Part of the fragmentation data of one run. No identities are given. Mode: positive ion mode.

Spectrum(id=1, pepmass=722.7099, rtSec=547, peakList=[(59.0624, 25), (369.3515, 12), (423.3487, 7), (425.3638, 13), (449.3624, 7), (547.4707, 5), (561.4917, 6), (646.6359, 5), (705.5994, 7), (722.7123, 100)])

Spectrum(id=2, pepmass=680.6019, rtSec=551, peakList=[(161.1320, 3), (243.2132, 3), (277.2161, 3), (367.3360, 16), (369.3510, 100), (495.2686, 8), (551.3273, 9), (607.3853, 10), (645.5595, 35), (663.4501, 37)])

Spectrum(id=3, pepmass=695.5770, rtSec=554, peakList=[(161.1312, 3), (215.1773, 2), (285.2605, 2), (309.2422, 5), (327.2423, 7), (360.3529, 13), (369.3510, 41), (580.5369, 62), (640.6297, 28), (695.5772, 100)])

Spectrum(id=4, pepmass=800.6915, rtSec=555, peakList=[(149.0213, 10), (391.2798, 18), (392.2900, 24), (393.2847, 13), (460.3525, 13), (696.5720, 11), (740.6245, 100), (747.5364, 10), (783.6078, 13), (800.6812, 59)])

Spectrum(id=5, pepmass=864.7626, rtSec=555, peakList=[(261.2191, 10), (549.4853, 9), (551.5011, 27), (573.4865, 54), (575.5013, 19), (577.5125, 11), (591.4891, 7), (811.7112, 9), (829.7218, 82), (864.7537, 100)])

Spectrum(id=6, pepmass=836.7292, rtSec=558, peakList=[(523.4726, 7), (537.4478, 18), (549.4860, 14), (551.5014, 6), (563.4654, 25), (565.4806, 9), (591.5002, 11), (597.4876, 5), (819.7006, 8), (836.7205, 100)])

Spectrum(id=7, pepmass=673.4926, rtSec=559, peakList=[(162.1368, 6), (286.2560, 5), (303.2587, 7), (358.3399, 19), (369.3481, 51), (370.3541, 76), (371.3545, 51), (638.6146, 100), (640.6241, 8), (641.6096, 6)])

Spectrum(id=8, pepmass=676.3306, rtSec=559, peakList=[(360.3522, 20), (361.3574, 1), (616.1767, 1), (640.6278, 100), (641.6323, 14), (658.6381, 2)])

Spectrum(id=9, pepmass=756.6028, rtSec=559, peakList=[(184.0718, 1), (337.2419, 15), (355.2531, 5), (397.2886, 2), (416.3075, 1), (636.5223, 2), (696.5847, 38), (697.5818, 1), (714.5987, 2), (756.6046, 100)])

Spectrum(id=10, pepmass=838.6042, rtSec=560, peakList=[(419.2407, 14), (523.4644, 4), (543.4358, 7), (565.4803, 5), (597.4889, 5), (680.6198, 5), (761.5029, 6), (773.5400, 10), (778.5876, 100), (821.6908, 5)])

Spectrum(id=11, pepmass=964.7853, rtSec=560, peakList=[(601.5173, 21), (603.5276, 38), (627.5305, 7), (647.4900, 4), (647.5142, 4), (860.6113, 4), (881.7574, 4), (929.7555, 56), (947.8204, 5), (964.7818, 100)])

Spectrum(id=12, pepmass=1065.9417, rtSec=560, peakList=[(149.0229, 8), (167.0343, 3), (279.1598, 5), (391.2832, 100), (408.3091, 4), (640.6254, 65), (658.6415, 6), (675.6610, 22), (1048.8486, 5), (1065.9333, 25)])

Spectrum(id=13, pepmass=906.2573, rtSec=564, peakList=[(221.0842, 11), (281.0512, 12), (295.1034, 5), (341.0182, 13), (355.0700, 36), (415.0357, 5), (429.0878, 50), (503.1064, 7), (889.2314, 6), (906.2548, 100)])

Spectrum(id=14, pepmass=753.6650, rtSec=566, peakList=[(59.0624, 9), (88.1148, 5), (89.1157, 3), (165.0844, 1), (367.1732, 1), (549.4711, 5), (577.5038, 2), (630.1738, 1), (687.5880, 1), (753.6745, 100)])

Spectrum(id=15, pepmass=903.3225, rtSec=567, peakList=[(88.1136, 20), (603.4900, 52), (603.5202, 52), (793.6096, 100), (793.6394, 60)])

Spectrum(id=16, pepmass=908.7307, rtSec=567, peakList=[(341.0165, 23), (355.0690, 47), (356.0697, 21), (357.0688, 27), (429.0872, 48), (430.0908, 29), (431.0863, 52), (597.4878, 38), (599.5042, 23), (908.7360, 100)])

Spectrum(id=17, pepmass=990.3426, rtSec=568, peakList=[(102.1290, 30), (643.4601, 7), (669.4803, 3), (670.4795, 5), (717.6116, 5), (819.6372, 6), (908.5078, 14), (930.4855, 6), (972.3312, 2), (990.3493, 100)])

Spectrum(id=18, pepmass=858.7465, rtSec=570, peakList=[(88.1133, 4), (547.4714, 100), (549.4861, 67), (573.4863, 5), (575.4991, 29), (585.4446, 4), (599.5043, 8), (613.4805, 4), (823.6754, 5), (841.6848, 36)])

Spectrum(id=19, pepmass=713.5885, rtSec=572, peakList=[(439.3773, 63), (440.3821, 100), (467.4054, 19), (468.4121, 37), (495.4421, 34), (496.4434, 75), (523.4739, 15), (524.4772, 33), (552.5071, 44), (713.5786, 54)])

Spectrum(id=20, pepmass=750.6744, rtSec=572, peakList=[(88.1132, 15), (451.3755, 2), (477.3964, 3), (493.4296, 1), (505.4193, 1), (549.4887, 9), (563.5012, 1), (577.5168, 1), (743.6227, 1), (750.6697, 100)])

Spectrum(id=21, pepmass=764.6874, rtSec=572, peakList=[(102.1280, 3), (465.3920, 18), (467.4093, 11), (493.4251, 32), (519.4407, 17), (521.4545, 15), (547.4708, 26), (575.5024, 9), (579.5359, 4), (764.6770, 100)])

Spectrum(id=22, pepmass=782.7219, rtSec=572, peakList=[(88.1127, 35), (184.0717, 45), (509.4326, 10), (523.4794, 6), (551.5052, 54), (579.5328, 10), (747.6374, 6), (765.6509, 5), (765.7240, 5), (782.7171, 100)])

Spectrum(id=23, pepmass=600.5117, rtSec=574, peakList=[(57.0749, 2), (88.1126, 2), (102.1293, 18), (127.1083, 3), (183.1722, 4), (327.2516, 35), (383.3127, 32), (411.3437, 34), (439.3771, 71), (600.5198, 100)])

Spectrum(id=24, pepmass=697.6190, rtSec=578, peakList=[(59.0616, 4), (370.3581, 34), (582.5358, 24), (582.5569, 19), (697.6246, 100)])

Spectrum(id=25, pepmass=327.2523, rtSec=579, peakList=[(57.0720, 6), (98.9854, 4), (127.1132, 13), (152.0602, 3), (215.0254, 4), (224.9818, 24), (251.0552, 5), (266.9888, 30), (310.2340, 6), (327.2544, 100)])

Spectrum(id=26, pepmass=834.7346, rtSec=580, peakList=[(88.1130, 3), (523.4695, 100), (549.4843, 8), (551.5060, 10), (575.4953, 16), (577.5107, 16), (589.4929, 3), (603.5359, 7), (817.6806, 11), (817.7098, 6)])

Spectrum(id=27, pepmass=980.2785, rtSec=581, peakList=[(221.0845, 10), (281.0515, 19), (295.1031, 6), (341.0183, 10), (355.0705, 25), (415.0376, 7), (429.0891, 36), (503.1083, 33), (963.2529, 8), (980.2751, 100)])

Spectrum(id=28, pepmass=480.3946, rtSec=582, peakList=[(88.1129, 100), (89.1153, 47), (90.0936, 3), (90.1189, 11), (281.0674, 2), (372.9731, 4), (414.2974, 4), (427.3633, 4), (480.3981, 74)])

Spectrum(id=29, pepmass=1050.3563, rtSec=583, peakList=[(88.1134, 33), (184.0737, 2), (769.6473, 1), (1046.9310, 1), (1046.9698, 1), (1050.3519, 100)])

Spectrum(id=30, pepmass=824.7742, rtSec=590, peakList=[(102.1286, 100), (537.4882, 9), (544.5388, 6), (549.5083, 3), (551.5018, 6), (551.5184, 9), (727.2495, 10), (764.5705, 3), (807.7772, 25), (822.0256, 11)])

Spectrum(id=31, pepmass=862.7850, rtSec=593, peakList=[(88.1135, 28), (547.4688, 1), (549.4838, 7), (563.4667, 1), (575.5010, 30), (577.5195, 12), (589.4778, 2), (603.5334, 15), (845.7173, 3), (862.7786, 100)])

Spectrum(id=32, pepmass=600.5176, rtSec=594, peakList=[(60.0842, 2), (88.1136, 4), (102.1275, 25), (327.2539, 18), (383.3180, 14), (411.3467, 22), (411.3643, 19), (439.3783, 64), (600.5136, 100)])

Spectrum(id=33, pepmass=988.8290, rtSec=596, peakList=[(88.1127, 11), (599.4900, 4), (823.4869, 4), (824.6704, 17), (907.5289, 15), (923.5697, 7), (925.5426, 11), (928.6805, 4), (953.6157, 9), (988.8226, 100)])

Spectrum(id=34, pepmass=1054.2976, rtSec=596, peakList=[(221.0844, 11), (281.0513, 17), (341.0181, 7), (355.0701, 33), (415.0368, 6), (429.0887, 26), (503.1073, 25), (577.1257, 9), (1037.2698, 12), (1054.2926, 100)])

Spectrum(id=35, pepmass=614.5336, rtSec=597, peakList=[(88.1133, 100), (116.1487, 21), (266.9958, 20), (327.0530, 17), (357.0598, 29), (453.3657, 19), (563.3278, 56), (579.3542, 22), (579.5280, 59), (597.3869, 67)])

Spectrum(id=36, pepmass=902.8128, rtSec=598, peakList=[(102.1282, 32), (575.5102, 3), (577.5135, 5), (601.5192, 1), (603.5240, 1), (885.6644, 1), (885.7148, 3), (899.8576, 1), (899.9349, 1), (902.8070, 100)])

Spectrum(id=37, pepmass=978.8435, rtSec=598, peakList=[(102.1279, 27), (573.4819, 3), (574.4850, 3), (600.4881, 3), (874.6503, 2), (925.6162, 3), (925.7773, 4), (943.7908, 11), (961.8058, 9), (978.8445, 100)])

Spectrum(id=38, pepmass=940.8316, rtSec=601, peakList=[(88.1132, 26), (547.4688, 1), (573.4919, 1), (599.5040, 1), (627.5330, 1), (629.5354, 1), (923.7501, 1), (937.7956, 1), (940.8281, 100)])

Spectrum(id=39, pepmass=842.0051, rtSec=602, peakList=[(88.1126, 12), (102.1257, 19), (544.5517, 100), (811.6647, 61), (824.7366, 49)])

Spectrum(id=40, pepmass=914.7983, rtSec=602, peakList=[(88.1130, 11), (339.2881, 2), (599.5026, 1), (601.5156, 8), (603.5343, 100), (615.4981, 6), (879.7409, 1), (897.7504, 21), (914.7883, 74)])

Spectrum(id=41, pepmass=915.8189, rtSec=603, peakList=[(88.1132, 11), (339.2881, 1), (601.5201, 4), (602.5193, 6), (603.5336, 52), (604.5375, 100), (615.4909, 2), (616.4995, 6), (880.7444, 2), (898.7531, 28)])

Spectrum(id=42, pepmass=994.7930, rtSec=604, peakList=[(116.1433, 2), (429.3712, 7), (575.4954, 2), (599.4969, 2), (647.5010, 2), (649.5161, 23), (695.5046, 3), (977.6594, 6), (977.7658, 2), (994.7847, 100)])

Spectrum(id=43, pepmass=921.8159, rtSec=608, peakList=[(311.2358, 7), (575.5016, 67), (576.5052, 100), (599.4998, 8), (600.5052, 15), (623.4999, 13), (624.5041, 28), (647.5004, 14), (648.5045, 34), (904.7435, 35)])

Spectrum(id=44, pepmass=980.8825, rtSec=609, peakList=[(102.1279, 100), (291.2285, 7), (599.5174, 3), (655.4877, 6), (794.7183, 2), (945.7763, 5), (945.8128, 4), (963.7241, 91), (963.8052, 3), (977.7429, 5)])

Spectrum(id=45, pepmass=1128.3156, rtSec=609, peakList=[(221.0839, 8), (281.0507, 9), (295.1024, 5), (341.0170, 5), (355.0692, 24), (429.0876, 27), (503.1059, 13), (577.1244, 4), (1111.2852, 11), (1128.3094, 100)])

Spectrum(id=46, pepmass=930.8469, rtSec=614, peakList=[(60.0833, 1), (74.0975, 1), (102.1283, 49), (851.5318, 1), (895.6364, 1), (895.8477, 1), (913.7395, 1), (927.8489, 1), (928.7330, 1), (930.8420, 100)])

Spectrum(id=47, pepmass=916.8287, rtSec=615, peakList=[(88.1131, 26), (601.5174, 2), (603.5324, 8), (605.5461, 28), (615.4973, 1), (617.5181, 1), (898.8612, 1), (899.7605, 6), (913.8821, 1), (916.8216, 100)])

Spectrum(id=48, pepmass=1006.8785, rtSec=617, peakList=[(102.1284, 35), (346.1614, 2), (599.4989, 2), (599.5162, 3), (600.4981, 6), (601.5135, 10), (602.5159, 8), (604.5251, 3), (872.7559, 3), (1006.8728, 100)])

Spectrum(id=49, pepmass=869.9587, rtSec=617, peakList=[(88.1136, 18), (89.1144, 4), (102.1278, 4), (571.4686, 13), (572.5705, 55), (574.4787, 7), (598.4849, 7), (598.6013, 14), (782.5674, 100), (852.7025, 20)])

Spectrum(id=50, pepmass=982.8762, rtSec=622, peakList=[(60.0829, 1), (88.1129, 1), (102.1283, 36), (589.5121, 1), (599.5145, 1), (848.7740, 1), (965.6734, 1), (965.7335, 4), (979.6989, 1), (982.8784, 100)])

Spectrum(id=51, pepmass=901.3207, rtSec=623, peakList=[(577.5168, 45), (578.5223, 74), (579.5228, 100), (600.5066, 26), (601.5124, 57), (603.5251, 25), (626.5172, 26), (627.5232, 36), (883.7620, 53), (901.3168, 27)])

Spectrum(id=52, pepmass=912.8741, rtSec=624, peakList=[(589.5198, 28), (599.5027, 52), (601.5173, 26), (613.5158, 50), (615.5325, 100), (617.5493, 13), (625.5135, 16), (627.5353, 16), (894.8577, 43), (895.7665, 62)])

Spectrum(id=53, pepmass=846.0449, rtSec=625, peakList=[(222.7957, 6), (222.9010, 12), (227.1786, 18), (546.5687, 9), (548.4759, 18), (548.5662, 18), (548.5868, 16), (572.5702, 14), (758.5731, 100), (828.8558, 28)])

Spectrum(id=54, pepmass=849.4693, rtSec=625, peakList=[(549.4865, 47), (550.4896, 9), (551.5013, 42), (552.5046, 8), (575.5023, 100), (576.5058, 20), (577.5178, 27), (578.5214, 5), (603.5321, 12), (604.5346, 3)])

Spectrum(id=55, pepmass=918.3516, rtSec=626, peakList=[(611.9054, 5), (612.8848, 28), (613.8898, 100), (614.8979, 29), (615.5136, 1), (615.8964, 2), (915.3897, 3), (918.3483, 68)])

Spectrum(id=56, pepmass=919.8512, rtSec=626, peakList=[(88.1134, 6), (612.8867, 4), (613.8919, 49), (614.8954, 100), (615.8977, 7), (919.8487, 18)])

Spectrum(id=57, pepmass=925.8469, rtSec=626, peakList=[(577.5158, 10), (578.5207, 20), (603.5327, 56), (604.5373, 100), (624.5046, 16), (625.5173, 24), (626.5208, 51), (628.5358, 17), (652.5356, 22), (908.7766, 54)])

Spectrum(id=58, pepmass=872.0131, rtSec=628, peakList=[(523.4610, 18), (537.4956, 45), (551.5009, 20), (572.5756, 100), (574.4879, 18), (598.5080, 35), (599.4890, 33), (601.5209, 14), (784.5822, 16), (854.8163, 23)])

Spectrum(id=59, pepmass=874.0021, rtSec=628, peakList=[(574.4867, 11), (575.5022, 100), (576.5085, 35), (577.5195, 86), (600.5075, 23), (601.5187, 83), (602.5179, 9), (603.5334, 7), (856.7424, 18), (857.7662, 10)])

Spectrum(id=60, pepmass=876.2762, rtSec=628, peakList=[(263.2368, 3), (575.5019, 51), (576.5047, 96), (577.5170, 47), (578.5197, 85), (601.5173, 48), (602.5203, 100), (603.5303, 6), (604.5353, 9), (858.7599, 15)])

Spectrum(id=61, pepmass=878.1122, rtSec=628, peakList=[(575.5010, 13), (576.5062, 48), (577.5096, 90), (578.5157, 100), (579.5242, 78), (580.5275, 58), (602.5214, 45), (603.5243, 90), (604.5279, 80), (860.7658, 26)])

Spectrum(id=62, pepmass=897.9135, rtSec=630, peakList=[(537.4790, 40), (563.4972, 74), (576.5007, 20), (577.5121, 100), (591.5452, 18), (598.5793, 49), (599.5060, 35), (600.5059, 17), (600.6074, 24), (880.7339, 38)])

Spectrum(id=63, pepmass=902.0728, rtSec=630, peakList=[(578.5227, 21), (599.5031, 27), (600.5064, 44), (601.5169, 73), (602.5198, 100), (603.5329, 63), (604.5356, 80), (628.5375, 28), (866.7672, 13), (884.7757, 72)])

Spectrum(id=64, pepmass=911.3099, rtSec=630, peakList=[(601.5148, 9), (602.5161, 11), (603.5322, 9), (604.5352, 11), (606.8457, 15), (607.8505, 22), (608.8600, 21), (609.8621, 16), (610.8694, 10), (911.3074, 100)])

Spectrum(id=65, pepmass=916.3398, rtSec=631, peakList=[(610.8697, 7), (611.8783, 59), (612.8855, 54), (613.8900, 21), (614.8926, 3), (913.3959, 1), (916.3366, 100)])

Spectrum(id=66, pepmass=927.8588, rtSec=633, peakList=[(577.5168, 36), (578.5208, 58), (603.5325, 26), (604.5364, 48), (627.5327, 45), (628.5363, 90), (630.5519, 35), (653.5477, 26), (654.5516, 60), (910.7903, 100)])

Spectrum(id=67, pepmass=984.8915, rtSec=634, peakList=[(88.1140, 3), (102.1283, 23), (577.5118, 1), (589.5234, 1), (601.5132, 1), (604.5366, 1), (850.7843, 3), (967.8045, 1), (981.7386, 1), (984.8880, 100)])

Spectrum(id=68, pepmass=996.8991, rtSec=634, peakList=[(88.1130, 18), (551.5004, 1), (601.5117, 1), (671.4877, 1), (824.7614, 1), (936.7403, 1), (979.7239, 3), (979.8172, 1), (993.6935, 1), (996.8892, 100)])

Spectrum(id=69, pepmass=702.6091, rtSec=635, peakList=[(147.1164, 18), (175.1487, 8), (203.1756, 8), (233.2286, 8), (257.2238, 27), (339.2861, 8), (369.3534, 100), (381.3521, 60), (383.3605, 46), (702.6035, 16)])

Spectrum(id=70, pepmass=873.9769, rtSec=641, peakList=[(574.5880, 100), (575.4983, 16), (575.5129, 14), (576.5085, 83), (576.5765, 20), (591.5292, 16), (599.5083, 38), (600.5057, 38), (856.7467, 36), (856.8701, 45)])

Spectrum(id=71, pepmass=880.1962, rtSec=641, peakList=[(576.5035, 7), (577.5107, 24), (578.5186, 59), (579.5220, 100), (580.5257, 76), (581.5353, 11), (582.5450, 10), (604.5356, 28), (605.5390, 62), (606.5424, 57)])

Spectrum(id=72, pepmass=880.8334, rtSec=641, peakList=[(577.5090, 19), (578.5188, 36), (579.5207, 71), (580.5291, 100), (581.5315, 70), (583.5483, 9), (604.5441, 17), (605.5378, 43), (606.5407, 66), (607.5469, 47)])

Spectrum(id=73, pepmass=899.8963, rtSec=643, peakList=[(259.2436, 16), (287.2726, 19), (369.3504, 100), (578.5172, 31), (600.4990, 22), (600.6008, 34), (601.5132, 17), (602.6179, 22), (626.5159, 60), (882.7715, 29)])

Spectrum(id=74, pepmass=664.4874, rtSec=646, peakList=[(147.1188, 4), (235.1509, 5), (259.2373, 8), (369.3505, 100), (551.3272, 8), (552.3185, 4), (629.5401, 12), (647.5240, 6), (647.5427, 30), (655.9897, 9)])

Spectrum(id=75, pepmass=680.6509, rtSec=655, peakList=[(147.1168, 1), (161.1320, 2), (243.2127, 2), (257.2276, 1), (273.2607, 1), (301.2869, 1), (369.3502, 10), (381.3535, 2), (383.3669, 100), (663.4471, 3)])

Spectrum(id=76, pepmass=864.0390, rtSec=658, peakList=[(369.3466, 5), (563.5359, 46), (564.5434, 100), (577.5105, 13), (578.5151, 22), (589.5536, 50), (590.5576, 91), (603.5350, 3), (604.5341, 5), (846.7966, 19)])

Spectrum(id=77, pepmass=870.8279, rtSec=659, peakList=[(573.4868, 1), (579.5367, 1), (580.5388, 13), (580.6653, 1), (581.5389, 34), (582.5409, 38), (583.5454, 26), (750.5988, 2), (810.6049, 3), (870.8265, 100)])

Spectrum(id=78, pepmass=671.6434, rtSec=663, peakList=[(161.1348, 3), (162.1342, 3), (203.1789, 3), (243.2118, 3), (288.2780, 3), (369.3489, 26), (370.3544, 85), (371.3577, 100), (372.3615, 50), (671.6420, 59)])

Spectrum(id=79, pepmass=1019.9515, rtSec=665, peakList=[(147.1159, 1), (161.1333, 1), (243.2071, 1), (369.3495, 50), (649.5793, 1), (651.6141, 2), (731.6586, 1), (737.6955, 4), (937.8154, 10), (1019.9456, 100)])

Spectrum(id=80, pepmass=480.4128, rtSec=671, peakList=[(88.1121, 100), (89.1161, 50), (90.1182, 4)])

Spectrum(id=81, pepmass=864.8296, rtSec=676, peakList=[(563.5380, 19), (565.5541, 78), (577.5173, 18), (579.5358, 4), (591.5696, 100), (593.5890, 4), (647.6297, 2), (847.7715, 4), (847.8083, 15), (864.8328, 79)])

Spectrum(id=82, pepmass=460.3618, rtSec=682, peakList=[(57.0732, 7), (127.1127, 13), (155.1404, 6), (271.1903, 58), (299.1831, 9), (299.2203, 100), (299.2560, 6), (327.2505, 68), (355.2817, 51), (460.3607, 82)])

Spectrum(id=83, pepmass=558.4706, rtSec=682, peakList=[(88.1123, 100), (155.1425, 3), (355.2798, 23), (369.2628, 27), (369.2973, 19), (383.3127, 5), (383.3246, 15), (397.2908, 18), (397.3078, 4), (397.3350, 13)])

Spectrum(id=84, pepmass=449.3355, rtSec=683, peakList=[(59.0622, 100), (102.1319, 7), (302.9896, 8), (449.3372, 38)])

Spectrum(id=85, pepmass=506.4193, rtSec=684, peakList=[(88.1117, 11), (102.1290, 5), (116.1434, 100), (215.1300, 1)])

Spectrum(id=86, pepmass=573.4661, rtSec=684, peakList=[(59.0629, 10), (102.1271, 10), (155.1443, 10), (355.2782, 8), (356.2867, 43), (383.3183, 39), (384.3166, 100), (411.3422, 19), (412.3491, 54), (556.3981, 6)])

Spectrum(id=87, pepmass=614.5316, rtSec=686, peakList=[(88.1131, 71), (281.0161, 15), (341.3042, 11), (453.3916, 12), (563.3481, 13), (579.3760, 17), (579.5348, 35), (597.3826, 23), (597.4512, 12), (614.5338, 100)])

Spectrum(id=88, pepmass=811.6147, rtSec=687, peakList=[(184.0741, 9), (273.2589, 3), (323.2298, 5), (369.3504, 58), (383.2432, 5), (383.2566, 3), (751.2751, 3), (751.5890, 47), (769.5969, 14), (811.6061, 100)])

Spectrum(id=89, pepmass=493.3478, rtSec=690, peakList=[(60.0827, 2), (102.1279, 100), (103.1311, 26), (327.2531, 4), (349.2333, 4), (476.1954, 2), (476.3021, 1), (493.3487, 59)])

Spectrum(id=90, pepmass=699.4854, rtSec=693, peakList=[(120.9648, 1), (521.1328, 1), (522.1498, 1), (579.5320, 23), (595.2090, 1), (601.4853, 1), (601.5175, 23), (639.1550, 7), (657.1661, 5), (699.4930, 100)])

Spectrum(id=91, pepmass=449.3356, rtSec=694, peakList=[(59.0630, 100), (59.0851, 5), (102.1297, 6), (356.0605, 5), (367.2254, 5), (449.3376, 88)])

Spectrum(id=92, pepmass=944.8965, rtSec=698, peakList=[(369.3540, 4), (575.5026, 2), (601.5135, 10), (645.6161, 43), (647.6336, 46), (671.5723, 21), (671.6442, 6), (673.6507, 6), (927.8687, 11), (944.8889, 100)])

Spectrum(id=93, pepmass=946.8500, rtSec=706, peakList=[(369.3513, 14), (577.5157, 5), (623.5811, 5), (647.5767, 22), (647.6319, 26), (649.5913, 52), (673.6445, 29), (929.8327, 6), (929.8864, 6), (946.8599, 100)])

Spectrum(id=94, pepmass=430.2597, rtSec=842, peakList=[(88.1131, 100), (102.1291, 4), (165.0902, 3), (256.9641, 4), (333.3030, 9), (344.9777, 4), (369.9723, 2), (413.2605, 2), (413.2892, 2), (413.3060, 5)])

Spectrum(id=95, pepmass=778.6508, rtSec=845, peakList=[(221.0466, 9), (237.0411, 8), (461.2887, 5), (473.3281, 16), (491.3363, 17), (725.6109, 6), (731.5786, 4), (743.6192, 100), (761.6287, 27), (778.6552, 88)])

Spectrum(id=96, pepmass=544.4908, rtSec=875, peakList=[(57.0724, 1), (127.1115, 4), (155.1423, 6), (327.2524, 9), (355.2839, 100), (383.3148, 68)])

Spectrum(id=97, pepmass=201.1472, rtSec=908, peakList=[(98.9757, 100), (99.9798, 45), (100.9567, 24), (124.0235, 13), (141.9646, 20), (142.0344, 47), (159.9695, 73), (160.0423, 19), (183.9737, 20), (201.1477, 47)])

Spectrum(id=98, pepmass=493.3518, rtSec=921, peakList=[(60.0828, 2), (102.1280, 100), (103.1313, 27), (127.1097, 1), (327.2510, 6), (349.2334, 5), (493.3495, 91)])

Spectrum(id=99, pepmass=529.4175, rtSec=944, peakList=[(59.0630, 43), (102.1295, 6), (139.1224, 17), (322.9460, 9), (413.2687, 4), (425.0072, 8), (469.0973, 4), (469.2012, 4), (469.2364, 3), (529.4200, 100)])

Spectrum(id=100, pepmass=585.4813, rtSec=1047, peakList=[(59.0625, 35), (413.2629, 4), (413.2726, 4), (508.3349, 3), (525.1997, 3), (541.2468, 3), (585.4838, 100)])

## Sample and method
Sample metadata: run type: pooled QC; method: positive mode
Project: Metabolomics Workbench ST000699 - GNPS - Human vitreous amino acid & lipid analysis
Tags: Metabolomics Workbench, ST000699, MS analysis
Repository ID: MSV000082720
